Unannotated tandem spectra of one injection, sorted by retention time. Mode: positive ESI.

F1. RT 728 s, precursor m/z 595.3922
{"x": [177.106, 257.113, 271.142, 310.309, 311.313, 472.194, 525.291, 526.292, 551.602, 553.842, 592.380, 592.515, 593.515, 593.887],
 "I": [37, 41, 38, 38, 39, 38, 100, 60, 46, 48, 54, 41, 46, 41]}

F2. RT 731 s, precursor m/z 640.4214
{"x": [129.889, 226.951, 245.167, 310.300, 493.869, 507.488, 556.242, 569.309, 570.317, 572.311, 593.600, 607.350, 637.404, 637.534],
 "I": [53, 66, 50, 59, 53, 47, 47, 67, 100, 46, 92, 53, 56, 86]}

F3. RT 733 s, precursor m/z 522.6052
{"x": [133.085, 191.831, 200.953, 270.309, 390.020, 402.348, 419.235, 441.301, 484.977, 485.288, 485.682, 503.294, 511.438, 519.280],
 "I": [83, 75, 68, 68, 72, 88, 77, 73, 87, 70, 70, 75, 100, 90]}

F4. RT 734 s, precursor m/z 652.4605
{"x": [226.951, 243.941, 383.141, 439.202, 440.202, 447.906, 495.263, 551.330, 607.390, 608.394, 609.393, 649.372, 649.446, 649.586],
 "I": [33, 15, 21, 38, 24, 18, 80, 18, 100, 40, 25, 15, 34, 18]}

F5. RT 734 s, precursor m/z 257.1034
{"x": [57.971, 98.998, 115.010, 143.812, 199.985, 200.091, 235.858, 238.094, 255.186, 257.100],
 "I": [6, 7, 6, 7, 7, 6, 6, 7, 6, 100]}

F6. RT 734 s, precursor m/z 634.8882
{"x": [121.941, 158.966, 193.892, 226.951, 362.925, 363.927, 430.913, 498.910, 569.305, 570.335, 593.606, 631.377, 631.433, 632.734],
 "I": [18, 25, 19, 99, 100, 27, 95, 27, 28, 21, 29, 31, 24, 22]}

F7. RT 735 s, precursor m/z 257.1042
{"x": [111.082, 120.983, 175.062, 176.855, 214.144, 225.135, 239.152, 240.245, 255.150],
 "I": [87, 69, 100, 73, 98, 79, 75, 94, 87]}

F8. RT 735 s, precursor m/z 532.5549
{"x": [138.169, 170.092, 225.076, 226.951, 235.132, 299.060, 305.239, 364.169, 393.309, 435.234, 486.759, 529.318, 529.819, 530.330],
 "I": [46, 38, 35, 65, 44, 39, 34, 35, 41, 35, 60, 100, 87, 39]}

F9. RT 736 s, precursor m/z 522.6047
{"x": [125.108, 142.971, 155.062, 171.131, 177.109, 209.047, 289.154, 355.259, 412.748, 463.686, 519.188, 519.295, 519.326, 519.538],
 "I": [52, 59, 61, 56, 58, 51, 54, 51, 72, 52, 53, 55, 54, 100]}

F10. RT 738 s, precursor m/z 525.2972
{"x": [242.278, 283.175, 382.189, 389.046, 392.212, 455.319, 472.276, 522.399, 522.498, 522.598, 523.288, 523.404, 523.473, 523.594],
 "I": [19, 18, 20, 17, 21, 30, 19, 18, 23, 100, 42, 18, 17, 53]}

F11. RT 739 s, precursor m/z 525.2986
{"x": [199.093, 228.037, 256.960, 313.138, 332.120, 455.303, 477.483, 491.302, 493.514, 493.850, 509.393, 522.598, 523.421, 523.600],
 "I": [12, 14, 12, 12, 14, 16, 15, 12, 12, 13, 13, 100, 18, 35]}

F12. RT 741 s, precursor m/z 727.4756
{"x": [122.095, 183.098, 226.947, 265.961, 511.173, 526.669, 629.095, 685.434, 686.440, 687.444, 698.411, 723.587, 725.430, 725.622],
 "I": [100, 12, 21, 15, 11, 13, 12, 60, 35, 16, 12, 12, 12, 16]}

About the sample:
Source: Pseudomonas
MS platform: maXis
Preparation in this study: Bacterial cultures extracted with ethyl acetate or methanol; LC-MS on a maXis qTOF.
Study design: Pseudomonas isolates from human cystic fibrosis lungs were cultured and extracted with ethyl acetate or methanol for metabolomics. Controls are solvent or medium blanks. The design compares extraction solvents across isolates.
Extract: ethyl acetate
Dataset: Pseudomonas Isolates HumanLung CF
